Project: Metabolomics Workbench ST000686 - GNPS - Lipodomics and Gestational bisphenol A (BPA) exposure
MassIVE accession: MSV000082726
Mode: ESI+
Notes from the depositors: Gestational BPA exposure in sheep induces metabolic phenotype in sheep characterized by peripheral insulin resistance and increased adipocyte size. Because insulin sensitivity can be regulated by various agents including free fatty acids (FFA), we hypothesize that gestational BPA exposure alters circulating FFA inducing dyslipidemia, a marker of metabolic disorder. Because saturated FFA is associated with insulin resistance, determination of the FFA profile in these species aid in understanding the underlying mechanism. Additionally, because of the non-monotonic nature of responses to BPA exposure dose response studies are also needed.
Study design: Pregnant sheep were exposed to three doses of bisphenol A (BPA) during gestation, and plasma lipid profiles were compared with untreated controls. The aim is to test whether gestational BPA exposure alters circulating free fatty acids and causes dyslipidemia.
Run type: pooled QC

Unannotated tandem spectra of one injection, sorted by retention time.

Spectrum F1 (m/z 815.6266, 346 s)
86.097 (44)
146.981 (8)
184.073 (206)
185.075 (21)
198.088 (19)
219.174 (27)
378.202 (10)
610.502 (22)
619.473 (16)
631.470 (21)
632.475 (80)
632.511 (10)
656.536 (15)
730.488 (27)
730.520 (9)
744.468 (11)
744.552 (67)
752.520 (36)
753.518 (14)
754.526 (12)
755.471 (18)
755.544 (12)
756.467 (82)
757.560 (50)
778.538 (18)
779.533 (20)
783.566 (36)
797.543 (36)
797.620 (117)
797.656 (17)
802.520 (8)
802.540 (27)
803.540 (27)
815.630 (999)

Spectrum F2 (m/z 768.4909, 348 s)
86.098 (11)
162.955 (27)
184.073 (475)
342.308 (13)
547.480 (19)
554.494 (20)
579.527 (23)
585.429 (18)
585.512 (34)
625.509 (12)
627.529 (60)
709.423 (218)
709.498 (31)
750.546 (37)
750.577 (10)
766.086 (10)
766.109 (12)
768.499 (999)

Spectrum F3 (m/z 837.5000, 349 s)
184.072 (189)
185.074 (25)
569.448 (20)
569.470 (21)
577.517 (19)
596.475 (34)
648.516 (12)
651.528 (13)
652.540 (97)
654.582 (49)
693.448 (48)
693.479 (12)
720.460 (44)
720.509 (10)
725.605 (8)
752.527 (271)
777.496 (24)
778.509 (12)
778.535 (18)
778.572 (52)
779.544 (177)
819.615 (278)
820.581 (7)
837.508 (999)

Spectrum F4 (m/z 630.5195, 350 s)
81.070 (29)
100.113 (43)
105.000 (25)
109.101 (30)
111.122 (54)
117.070 (41)
119.086 (21)
143.087 (31)
173.129 (34)
185.131 (35)
341.306 (114)
342.308 (89)
343.314 (196)
344.315 (190)
369.355 (49)
476.944 (42)
493.494 (21)
521.496 (44)
531.410 (999)
595.530 (47)
612.543 (47)
627.540 (112)

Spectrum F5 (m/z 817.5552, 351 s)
120.021 (8)
125.001 (24)
163.110 (16)
179.107 (34)
184.074 (340)
185.074 (8)
203.142 (10)
219.174 (272)
235.169 (13)
336.190 (18)
364.186 (15)
470.227 (53)
494.327 (16)
502.341 (16)
519.265 (13)
526.292 (38)
554.360 (8)
576.268 (25)
582.353 (12)
632.333 (57)
688.392 (47)
716.470 (7)
725.558 (31)
730.532 (8)
744.458 (59)
756.556 (49)
758.470 (28)
758.570 (9)
759.571 (16)
772.528 (17)
782.569 (12)
787.526 (7)
800.519 (27)
814.906 (15)
817.550 (999)

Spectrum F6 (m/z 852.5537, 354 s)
125.000 (6)
146.980 (7)
184.073 (103)
264.268 (21)
489.236 (9)
502.509 (11)
627.520 (8)
647.499 (9)
669.457 (5)
669.488 (139)
669.534 (7)
780.559 (11)
792.517 (7)
793.480 (110)
834.608 (204)
844.621 (28)
852.553 (999)

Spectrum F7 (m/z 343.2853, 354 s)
82.066 (31)
86.098 (61)
125.000 (111)
166.064 (27)
184.074 (999)
185.078 (29)
256.265 (60)
264.269 (818)
265.273 (79)
343.287 (286)

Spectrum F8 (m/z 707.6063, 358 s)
125.000 (30)
184.073 (999)
185.076 (533)
186.078 (565)
187.080 (164)
188.082 (35)
689.576 (51)

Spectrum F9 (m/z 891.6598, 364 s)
86.098 (56)
184.074 (17)
198.090 (17)
622.499 (6)
623.492 (7)
631.560 (25)
662.459 (5)
746.492 (17)
747.490 (18)
772.505 (10)
804.550 (22)
806.560 (102)
820.585 (101)
831.578 (12)
833.607 (7)
873.656 (63)
891.661 (999)

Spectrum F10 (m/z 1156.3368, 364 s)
542.494 (17)
543.494 (8)
568.510 (14)
621.483 (21)
622.482 (14)
666.483 (49)
667.483 (18)
692.496 (22)
693.503 (9)
725.559 (389)
726.563 (180)
727.560 (18)
728.525 (34)
745.475 (41)
746.465 (9)
746.498 (14)
751.573 (149)
752.576 (96)
753.566 (10)
753.587 (16)
778.537 (65)
779.541 (33)
780.527 (19)
796.589 (13)
802.552 (17)
803.538 (17)
804.553 (301)
805.557 (215)
806.569 (34)
828.542 (9)
1126.813 (12)
1152.834 (32)
1153.085 (13)
1153.328 (27)
1156.337 (999)

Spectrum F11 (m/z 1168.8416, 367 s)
146.982 (38)
465.241 (41)
599.504 (123)
621.491 (415)
692.485 (9)
692.502 (16)
693.501 (29)
719.465 (13)
725.545 (21)
725.561 (22)
726.569 (18)
727.567 (65)
729.594 (9)
745.481 (188)
745.520 (9)
751.574 (298)
752.553 (9)
752.590 (29)
753.576 (23)
766.536 (9)
769.509 (19)
778.542 (33)
779.530 (14)
779.568 (19)
801.947 (9)
802.534 (19)
803.526 (9)
804.553 (385)
805.552 (128)
806.566 (14)
828.558 (35)
829.578 (10)
1168.834 (999)

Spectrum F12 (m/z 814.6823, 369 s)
86.098 (79)
184.073 (204)
198.089 (34)
355.070 (22)
478.328 (8)
502.329 (8)
503.113 (7)
503.335 (9)
504.345 (8)
550.335 (13)
625.518 (11)
629.549 (87)
631.473 (9)
631.522 (16)
673.521 (25)
743.612 (32)
754.515 (7)
754.538 (7)
755.469 (9)
755.501 (13)
756.556 (76)
785.042 (8)
796.615 (70)
801.547 (14)
806.576 (65)
814.683 (999)

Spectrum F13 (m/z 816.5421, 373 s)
125.000 (59)
184.073 (999)
496.339 (29)
550.324 (52)
633.483 (101)
745.483 (35)
757.478 (114)
804.558 (90)
805.561 (21)
806.571 (324)
807.574 (106)
808.578 (110)
809.579 (35)
813.966 (23)

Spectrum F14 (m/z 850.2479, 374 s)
86.099 (8)
149.045 (11)
184.074 (134)
207.032 (13)
221.082 (11)
223.065 (25)
267.002 (16)
281.052 (76)
285.010 (13)
297.083 (57)
299.066 (19)
326.970 (8)
341.021 (100)
355.072 (367)
359.029 (23)
371.102 (344)
389.121 (20)
415.039 (43)
429.089 (149)
445.122 (203)
503.101 (8)
503.110 (14)
503.123 (38)
519.138 (58)
577.128 (14)
593.155 (19)
799.187 (23)
815.215 (130)
832.585 (67)
850.255 (999)

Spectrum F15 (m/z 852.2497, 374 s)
184.073 (218)
223.066 (34)
281.055 (51)
282.052 (36)
299.060 (18)
299.079 (18)
301.064 (12)
341.018 (35)
342.022 (37)
355.072 (190)
356.071 (106)
357.071 (112)
371.101 (189)
372.100 (63)
373.102 (112)
415.038 (21)
417.035 (38)
429.090 (23)
429.109 (13)
430.090 (20)
431.089 (86)
445.118 (81)
446.118 (41)
447.119 (79)
503.101 (15)
505.117 (29)
521.127 (23)
521.151 (28)
577.131 (20)
579.153 (20)
807.573 (29)
816.694 (23)
817.216 (140)
834.601 (106)
835.613 (12)
852.251 (999)

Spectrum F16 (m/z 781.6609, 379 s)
124.999 (20)
184.073 (999)
576.508 (23)
598.488 (100)
722.483 (105)
758.569 (27)
780.053 (47)

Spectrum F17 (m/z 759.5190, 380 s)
86.098 (37)
125.000 (84)
184.073 (999)
184.957 (66)
185.075 (293)
497.344 (25)
757.132 (107)

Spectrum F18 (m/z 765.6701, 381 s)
184.073 (48)
579.538 (54)
580.538 (256)
623.507 (91)
624.509 (999)

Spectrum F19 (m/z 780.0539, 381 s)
146.982 (134)
184.073 (145)
575.505 (201)
597.486 (831)
721.478 (999)

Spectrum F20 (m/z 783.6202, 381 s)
86.097 (29)
125.000 (71)
184.073 (999)
185.075 (415)
497.343 (22)
781.052 (91)

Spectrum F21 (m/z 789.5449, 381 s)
125.000 (58)
184.072 (503)
185.076 (218)
443.256 (13)
478.329 (132)
479.334 (29)
496.342 (17)
502.331 (113)
503.340 (10)
509.304 (10)
526.332 (97)
527.333 (28)
580.536 (15)
599.505 (15)
600.509 (26)
640.271 (15)
661.427 (68)
733.468 (17)
772.520 (13)
783.570 (188)
787.046 (13)
789.546 (999)

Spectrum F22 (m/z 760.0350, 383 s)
86.099 (22)
125.001 (53)
184.075 (999)
185.077 (286)
186.079 (51)

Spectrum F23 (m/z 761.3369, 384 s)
125.001 (28)
184.075 (999)
185.078 (475)
186.080 (356)
187.082 (46)
759.132 (45)

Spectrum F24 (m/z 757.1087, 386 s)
124.999 (20)
184.073 (999)
185.076 (79)

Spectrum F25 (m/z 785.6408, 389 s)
86.098 (30)
125.000 (70)
184.073 (999)
185.076 (422)
523.359 (24)
783.062 (101)

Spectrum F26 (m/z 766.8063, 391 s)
184.074 (108)
339.290 (90)
625.521 (999)
626.525 (88)

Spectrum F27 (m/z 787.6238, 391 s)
125.000 (23)
184.074 (999)
185.077 (406)
186.078 (293)
187.081 (39)
785.057 (36)

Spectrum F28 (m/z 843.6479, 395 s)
86.097 (162)
184.074 (310)
198.090 (82)
660.508 (56)
747.497 (22)
772.590 (334)
780.562 (25)
784.499 (47)
784.588 (238)
785.592 (999)
825.656 (36)

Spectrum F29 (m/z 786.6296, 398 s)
125.000 (47)
184.073 (999)
185.076 (511)
186.078 (232)
784.060 (63)

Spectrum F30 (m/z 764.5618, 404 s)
146.982 (14)
184.074 (38)
185.077 (17)
186.078 (16)
279.270 (9)
559.509 (12)
579.536 (103)
581.494 (25)
623.508 (14)
705.485 (201)
764.560 (999)

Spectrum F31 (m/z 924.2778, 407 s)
184.073 (27)
223.064 (23)
267.001 (37)
281.052 (86)
285.001 (10)
297.083 (24)
299.061 (11)
341.018 (85)
353.934 (9)
355.071 (318)
359.030 (29)
369.119 (15)
371.101 (256)
373.090 (7)
429.090 (262)
445.122 (163)
463.125 (13)
503.108 (40)
519.139 (40)
577.131 (17)
651.151 (49)
667.179 (9)
762.637 (6)
889.228 (116)
924.273 (999)

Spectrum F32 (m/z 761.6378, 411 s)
86.098 (35)
125.000 (77)
184.073 (999)
184.957 (56)
185.075 (354)
497.344 (27)
759.140 (114)

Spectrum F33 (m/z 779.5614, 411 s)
184.073 (10)
388.293 (5)
389.305 (6)
478.331 (103)
479.331 (13)
491.302 (14)
504.275 (15)
504.347 (128)
505.348 (17)
523.316 (10)
577.522 (54)
578.526 (8)
596.538 (62)
607.566 (15)
638.431 (10)
638.551 (23)
638.568 (7)
640.272 (8)
651.440 (46)
651.942 (23)
666.291 (12)
667.291 (6)
720.531 (84)
739.462 (14)
761.601 (11)
772.519 (5)
777.063 (12)
779.561 (999)

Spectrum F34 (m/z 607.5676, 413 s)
57.073 (7)
81.073 (6)
85.104 (6)
239.150 (19)
240.150 (11)
253.250 (7)
281.286 (6)
311.257 (8)
312.261 (10)
327.077 (13)
336.258 (5)
383.143 (20)
439.206 (36)
495.268 (132)
551.330 (79)
572.479 (49)
590.488 (30)
605.615 (6)
607.569 (999)

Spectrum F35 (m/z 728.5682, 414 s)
236.237 (22)
264.270 (21)
292.302 (26)
293.307 (25)
337.276 (309)
338.279 (526)
339.282 (264)
364.292 (66)
365.266 (23)
365.301 (33)
390.277 (163)
391.281 (277)
392.284 (141)
462.287 (25)
548.547 (55)
586.531 (31)
587.538 (999)
710.539 (22)
710.596 (106)

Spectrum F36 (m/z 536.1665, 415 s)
73.048 (21)
147.066 (122)
149.045 (70)
207.032 (20)
221.084 (71)
223.064 (37)
265.019 (38)
281.051 (990)
299.062 (323)
326.966 (160)
341.018 (125)
344.977 (36)
359.030 (41)
415.036 (306)
503.108 (421)
519.138 (298)
536.165 (999)

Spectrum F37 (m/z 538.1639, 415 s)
73.050 (34)
147.067 (39)
149.044 (42)
149.062 (16)
151.043 (26)
221.082 (18)
222.084 (14)
223.062 (23)
223.083 (25)
264.269 (120)
265.019 (17)
266.025 (17)
267.018 (29)
281.052 (224)
282.049 (131)
282.277 (24)
283.048 (351)
299.060 (89)
300.064 (72)
301.061 (86)
326.968 (31)
327.973 (19)
328.965 (100)
341.021 (15)
342.018 (18)
343.016 (59)
346.971 (29)
415.042 (18)
416.038 (27)
417.036 (178)
490.502 (18)
502.486 (16)
505.107 (355)
520.509 (176)
521.139 (254)
538.165 (999)

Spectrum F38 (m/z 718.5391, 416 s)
184.073 (121)
577.520 (999)
718.549 (637)

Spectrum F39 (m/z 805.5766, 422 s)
184.073 (37)
185.076 (7)
319.190 (6)
443.253 (5)
447.289 (6)
502.263 (9)
502.331 (120)
503.334 (17)
504.341 (6)
506.363 (103)
507.367 (18)
603.537 (50)
604.541 (11)
622.549 (6)
663.441 (44)
663.946 (21)
664.271 (17)
665.460 (19)
668.299 (5)
746.500 (8)
746.546 (14)
765.483 (15)
802.992 (8)
805.578 (999)

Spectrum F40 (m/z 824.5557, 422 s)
162.955 (58)
184.074 (999)
198.089 (133)
603.537 (39)
641.494 (37)
765.486 (589)
821.966 (32)
824.556 (682)
